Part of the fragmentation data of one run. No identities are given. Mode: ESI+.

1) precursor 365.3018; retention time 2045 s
99.085 / 3010, 146.979 / 3962, 185.206 / 3301, 305.368 / 4780, 306.191 / 6172, 307.288 / 10000, 319.386 / 5054, 323.161 / 6250, 333.389 / 3374, 348.391 / 4509

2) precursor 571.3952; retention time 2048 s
203.054 / 3408, 422.434 / 903, 511.490 / 1755, 513.154 / 1261, 513.946 / 895, 535.492 / 944, 536.643 / 790, 553.594 / 10000, 554.738 / 2494, 563.057 / 1658

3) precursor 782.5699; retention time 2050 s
183.994 / 10000, 184.870 / 191, 544.397 / 1143, 599.642 / 1360, 623.576 / 439, 641.573 / 1831, 722.639 / 425, 723.675 / 4907, 724.817 / 196, 764.619 / 2971

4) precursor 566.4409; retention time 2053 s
268.300 / 745, 369.379 / 7793, 381.294 / 921, 394.676 / 942, 427.526 / 863, 429.420 / 10000, 506.375 / 1260, 507.364 / 810, 548.412 / 5225, 549.604 / 4402

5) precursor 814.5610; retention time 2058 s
183.965 / 6006, 629.632 / 3804, 655.643 / 787, 673.558 / 3137, 674.528 / 6396, 754.634 / 640, 755.677 / 1113, 778.733 / 1656, 795.818 / 654, 796.674 / 10000

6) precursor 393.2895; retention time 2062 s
113.118 / 5083, 148.986 / 7583, 150.147 / 10000, 151.117 / 4456, 280.296 / 5103, 281.224 / 7915, 335.415 / 3635, 351.278 / 5059, 357.321 / 3740, 376.341 / 4082

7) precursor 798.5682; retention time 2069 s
184.023 / 1973, 407.397 / 516, 558.537 / 842, 639.790 / 367, 657.686 / 1321, 680.655 / 396, 698.689 / 314, 739.731 / 688, 762.791 / 494, 780.717 / 10000

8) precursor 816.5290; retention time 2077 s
184.026 / 2035, 631.739 / 883, 639.726 / 1255, 642.531 / 1498, 657.685 / 933, 675.773 / 2771, 676.617 / 1477, 757.697 / 869, 780.649 / 2126, 798.709 / 10000

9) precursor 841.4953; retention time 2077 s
120.966 / 3335, 184.073 / 10000, 185.077 / 1010, 337.273 / 5278, 359.255 / 1238, 385.273 / 4070, 407.255 / 4739, 457.231 / 3352, 487.208 / 2678, 505.232 / 4998

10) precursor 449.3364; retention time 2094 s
389.240 / 2603, 391.360 / 964, 408.056 / 1346, 410.074 / 2581, 410.867 / 1725, 418.222 / 959, 419.193 / 4338, 431.381 / 10000, 432.434 / 3115, 433.227 / 1061

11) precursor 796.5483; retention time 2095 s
184.005 / 5874, 613.675 / 1836, 637.688 / 306, 655.568 / 3726, 736.571 / 525, 737.618 / 10000, 738.692 / 1045, 753.412 / 314, 778.645 / 5259, 779.726 / 347

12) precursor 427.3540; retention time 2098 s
111.020 / 870, 185.159 / 1772, 269.287 / 10000, 287.351 / 2435, 315.378 / 2408, 367.304 / 2388, 368.244 / 757, 369.304 / 1571, 409.313 / 3025, 410.301 / 1266

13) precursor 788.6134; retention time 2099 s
184.026 / 10000, 185.042 / 396, 364.164 / 315, 603.704 / 7329, 616.572 / 421, 647.713 / 3489, 648.832 / 371, 729.645 / 2000, 770.708 / 3599, 771.588 / 357

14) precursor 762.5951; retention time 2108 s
184.022 / 10000, 185.116 / 1509, 186.044 / 593, 577.703 / 2703, 621.568 / 2788, 638.644 / 652, 639.576 / 701, 719.563 / 602, 744.690 / 7402, 745.701 / 457

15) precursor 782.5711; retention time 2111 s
184.007 / 10000, 375.419 / 268, 516.395 / 370, 544.465 / 990, 599.733 / 1000, 641.655 / 3352, 658.722 / 217, 722.520 / 463, 723.595 / 5684, 764.712 / 2842

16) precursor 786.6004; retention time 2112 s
184.035 / 10000, 185.064 / 279, 601.633 / 2299, 615.766 / 177, 645.724 / 1392, 646.737 / 192, 727.698 / 373, 743.533 / 367, 768.707 / 1803, 769.689 / 256

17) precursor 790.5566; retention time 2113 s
184.035 / 1664, 185.086 / 256, 605.652 / 10000, 649.733 / 784, 650.708 / 230, 690.640 / 244, 731.686 / 267, 754.730 / 374, 756.787 / 331, 772.651 / 2112

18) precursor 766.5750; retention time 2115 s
184.001 / 10000, 431.297 / 830, 457.362 / 1782, 526.472 / 1508, 624.826 / 752, 625.624 / 2661, 706.417 / 764, 707.539 / 3311, 748.561 / 2744, 749.630 / 1886

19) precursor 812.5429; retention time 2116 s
183.968 / 2939, 605.749 / 689, 627.631 / 10000, 629.641 / 861, 671.649 / 1959, 724.502 / 652, 752.636 / 770, 753.554 / 4297, 754.623 / 675, 794.704 / 2803

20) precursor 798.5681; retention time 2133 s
184.029 / 2861, 407.422 / 567, 558.423 / 1219, 639.667 / 630, 657.682 / 1813, 658.607 / 917, 698.615 / 2971, 739.652 / 755, 762.619 / 654, 780.716 / 10000

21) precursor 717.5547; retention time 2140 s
184.058 / 2468, 445.337 / 699, 463.367 / 10000, 576.631 / 324, 582.028 / 266, 657.692 / 253, 667.384 / 239, 699.729 / 3533, 700.567 / 550, 709.253 / 262

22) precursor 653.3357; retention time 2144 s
341.393 / 780, 353.409 / 952, 391.116 / 2607, 417.331 / 765, 447.180 / 10000, 529.591 / 803, 595.788 / 659, 634.835 / 922, 635.453 / 1654, 636.340 / 1050

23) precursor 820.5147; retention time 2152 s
183.997 / 2140, 337.371 / 732, 338.323 / 547, 635.672 / 459, 637.606 / 985, 679.730 / 853, 761.531 / 10000, 777.656 / 1090, 784.734 / 567, 802.685 / 9448

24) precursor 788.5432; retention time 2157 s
183.997 / 10000, 185.045 / 604, 524.466 / 222, 603.648 / 5215, 611.239 / 271, 647.545 / 1069, 688.580 / 365, 729.518 / 1335, 770.662 / 5859, 771.649 / 359

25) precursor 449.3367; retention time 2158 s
389.309 / 2184, 399.429 / 1648, 404.290 / 1829, 405.231 / 1458, 407.367 / 1582, 419.406 / 2837, 431.373 / 10000, 432.449 / 4026, 433.383 / 1625, 440.502 / 1930

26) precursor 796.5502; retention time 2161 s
183.984 / 1562, 458.235 / 201, 459.461 / 131, 460.373 / 147, 613.616 / 1129, 655.670 / 887, 737.560 / 10000, 738.576 / 875, 778.689 / 1506, 779.700 / 131

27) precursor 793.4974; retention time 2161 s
120.966 / 2668, 184.073 / 7183, 185.077 / 589, 195.003 / 533, 303.215 / 212, 337.273 / 10000, 359.255 / 2632, 439.209 / 1580, 457.231 / 7803, 531.255 / 378

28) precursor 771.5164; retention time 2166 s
125.000 / 191, 184.073 / 10000, 185.077 / 1187, 337.273 / 797, 543.482 / 260, 588.474 / 197, 599.503 / 1306, 673.530 / 457, 754.027 / 205, 771.527 / 314

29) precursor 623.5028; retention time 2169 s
195.168 / 4060, 227.157 / 4998, 269.307 / 4146, 337.352 / 10000, 341.424 / 5742, 359.172 / 7588, 525.635 / 7837, 601.521 / 3865, 605.631 / 8257, 606.492 / 5107

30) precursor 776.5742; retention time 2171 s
183.977 / 1992, 341.338 / 353, 392.431 / 457, 591.700 / 309, 617.705 / 579, 635.732 / 1031, 652.771 / 443, 740.704 / 320, 758.675 / 10000, 759.680 / 405

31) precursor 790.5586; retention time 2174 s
184.038 / 2125, 184.997 / 275, 605.668 / 10000, 649.671 / 520, 650.680 / 445, 690.685 / 529, 754.709 / 546, 756.702 / 1523, 758.761 / 316, 772.702 / 6543

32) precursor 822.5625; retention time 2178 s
183.971 / 1304, 637.675 / 361, 639.655 / 1423, 663.626 / 291, 681.652 / 489, 684.617 / 432, 763.611 / 10000, 779.677 / 337, 786.672 / 463, 804.669 / 6431

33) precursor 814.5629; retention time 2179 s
183.971 / 4175, 461.237 / 5308, 479.114 / 1184, 629.680 / 5322, 655.659 / 1213, 673.583 / 10000, 674.556 / 1292, 755.743 / 2266, 756.637 / 961, 796.714 / 7144

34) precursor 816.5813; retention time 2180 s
184.005 / 3035, 341.411 / 1135, 461.311 / 1022, 631.714 / 1161, 657.570 / 1028, 675.625 / 2832, 757.580 / 1163, 780.641 / 1081, 798.612 / 10000, 816.587 / 2839

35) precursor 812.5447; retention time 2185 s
184.021 / 3311, 627.704 / 7822, 629.671 / 1516, 671.630 / 1158, 724.721 / 3269, 735.568 / 1301, 752.772 / 1141, 753.638 / 10000, 754.619 / 1078, 794.662 / 5664

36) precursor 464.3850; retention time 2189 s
124.951 / 7813, 169.155 / 2379, 183.983 / 5764, 285.285 / 1767, 339.370 / 2746, 405.783 / 2748, 414.883 / 2605, 446.442 / 10000, 447.400 / 5869, 455.855 / 1889

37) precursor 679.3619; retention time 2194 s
184.041 / 4133, 423.363 / 3333, 592.133 / 3833, 593.506 / 3301, 619.654 / 3140, 621.718 / 3718, 628.937 / 3669, 637.049 / 3235, 661.672 / 10000, 662.764 / 6079

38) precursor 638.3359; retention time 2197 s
283.251 / 184, 339.380 / 573, 425.727 / 313, 526.355 / 335, 581.399 / 1472, 582.372 / 10000, 620.649 / 1788, 621.491 / 8037, 629.597 / 221, 630.520 / 242

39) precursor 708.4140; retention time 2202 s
184.038 / 8096, 364.320 / 4744, 390.373 / 6284, 392.289 / 3530, 567.470 / 3328, 621.380 / 10000, 672.564 / 2429, 678.585 / 2277, 690.630 / 6099, 691.650 / 3445

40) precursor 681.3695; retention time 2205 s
184.010 / 2376, 397.458 / 2371, 556.638 / 2414, 621.225 / 7054, 622.546 / 10000, 623.381 / 5124, 662.976 / 2690, 663.794 / 8838, 672.420 / 2286, 673.084 / 3165

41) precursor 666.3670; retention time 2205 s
215.143 / 679, 223.052 / 2272, 271.205 / 1082, 279.114 / 2332, 335.177 / 720, 377.091 / 573, 433.153 / 3091, 453.122 / 2683, 509.184 / 5396, 621.309 / 10000

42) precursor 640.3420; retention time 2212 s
326.271 / 587, 506.026 / 517, 516.561 / 774, 542.524 / 1360, 580.539 / 717, 584.008 / 479, 584.611 / 1454, 597.693 / 477, 600.587 / 1294, 623.488 / 10000

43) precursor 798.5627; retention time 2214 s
184.006 / 5229, 558.502 / 1002, 615.603 / 607, 639.578 / 495, 657.650 / 1525, 658.511 / 583, 698.678 / 567, 738.519 / 730, 739.614 / 4976, 780.688 / 10000

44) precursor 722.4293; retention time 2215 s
183.995 / 6584, 452.410 / 4748, 478.694 / 3763, 581.487 / 5149, 598.629 / 6210, 624.710 / 3924, 662.511 / 3407, 692.023 / 3812, 704.688 / 7951, 705.665 / 10000

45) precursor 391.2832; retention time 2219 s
71.071 / 1121, 113.053 / 2358, 148.951 / 10000, 166.974 / 2478, 209.234 / 102, 233.023 / 124, 260.021 / 113, 261.104 / 1137, 279.132 / 9409, 321.340 / 120

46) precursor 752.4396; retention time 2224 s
184.092 / 1104, 361.322 / 3008, 389.479 / 632, 392.383 / 10000, 611.700 / 2118, 654.773 / 657, 692.647 / 609, 693.578 / 1320, 701.380 / 906, 734.621 / 3652

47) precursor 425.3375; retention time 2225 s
169.133 / 1501, 209.180 / 1415, 233.208 / 1510, 237.233 / 1230, 270.729 / 1544, 322.372 / 1580, 327.224 / 1503, 365.358 / 3008, 389.341 / 2571, 407.427 / 10000

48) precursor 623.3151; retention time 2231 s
147.117 / 2770, 223.051 / 2250, 224.055 / 1665, 244.997 / 3075, 272.209 / 2016, 280.117 / 1630, 433.154 / 6391, 434.156 / 10000, 435.159 / 3689, 623.316 / 6351

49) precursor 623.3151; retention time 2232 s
271.190 / 728, 272.207 / 1169, 335.216 / 849, 336.225 / 1154, 337.239 / 974, 434.240 / 1248, 510.313 / 1993, 511.292 / 3679, 566.382 / 2744, 567.384 / 10000

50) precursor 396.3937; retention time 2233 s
149.190 / 1110, 198.152 / 1091, 231.939 / 1431, 281.282 / 1522, 318.375 / 1219, 336.257 / 1923, 338.343 / 1154, 354.385 / 1581, 378.375 / 10000, 379.377 / 8838

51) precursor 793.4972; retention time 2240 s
95.085 / 555, 109.101 / 375, 120.966 / 3074, 184.073 / 4722, 195.002 / 787, 303.217 / 623, 337.274 / 10000, 359.255 / 1023, 439.209 / 1163, 457.227 / 1930

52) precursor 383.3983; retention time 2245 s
175.110 / 2103, 239.263 / 1895, 247.271 / 2876, 251.168 / 1718, 253.209 / 2328, 257.225 / 2469, 267.196 / 1479, 295.308 / 2025, 323.310 / 2101, 365.371 / 10000

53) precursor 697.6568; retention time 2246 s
360.433 / 3311, 361.339 / 1989, 536.633 / 3796, 573.627 / 3696, 577.682 / 2510, 599.702 / 10000, 600.625 / 3691, 639.642 / 3069, 679.697 / 4836, 680.482 / 8257

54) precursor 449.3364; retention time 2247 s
195.131 / 1060, 389.281 / 1401, 391.147 / 1532, 393.227 / 2073, 403.489 / 1427, 413.463 / 1052, 419.189 / 1830, 420.035 / 1229, 431.493 / 10000, 432.320 / 1758

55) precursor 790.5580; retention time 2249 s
184.001 / 1910, 605.652 / 10000, 649.625 / 1379, 650.632 / 391, 731.762 / 542, 747.745 / 277, 754.639 / 558, 756.651 / 1234, 772.649 / 4832, 773.781 / 206

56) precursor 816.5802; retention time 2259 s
184.012 / 3713, 631.668 / 823, 675.768 / 1459, 676.810 / 471, 716.725 / 478, 757.652 / 916, 780.673 / 862, 782.880 / 792, 798.721 / 10000, 799.517 / 471

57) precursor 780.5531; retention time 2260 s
183.993 / 10000, 392.452 / 699, 544.540 / 502, 597.671 / 1666, 639.613 / 4578, 719.689 / 424, 721.605 / 8135, 722.638 / 743, 737.444 / 609, 762.688 / 3669

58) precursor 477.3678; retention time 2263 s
252.147 / 1159, 399.015 / 1438, 403.401 / 2427, 407.389 / 1246, 417.163 / 1792, 419.393 / 2925, 441.516 / 4827, 458.691 / 2146, 459.562 / 10000, 460.465 / 5283

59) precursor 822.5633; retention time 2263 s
104.107 / 247, 125.000 / 165, 146.982 / 1097, 184.073 / 5728, 481.232 / 115, 599.505 / 289, 638.464 / 110, 639.494 / 10000, 681.504 / 476, 763.488 / 1486

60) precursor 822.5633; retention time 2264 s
184.056 / 320, 637.583 / 110, 639.567 / 1522, 681.650 / 639, 761.536 / 142, 763.538 / 10000, 764.463 / 192, 779.556 / 294, 786.627 / 104, 804.602 / 1271

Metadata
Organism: Papio anubis
MS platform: LTQ Orbitrap Velos (Thermo Scientific)
Material: fetal cardiac tissue
Title: MetaboLights MTBLS426 - GNPS Sexual dimorphism in the fetal cardiac response to maternal nutrient restriction.
Keywords: Papio anubis
Accession: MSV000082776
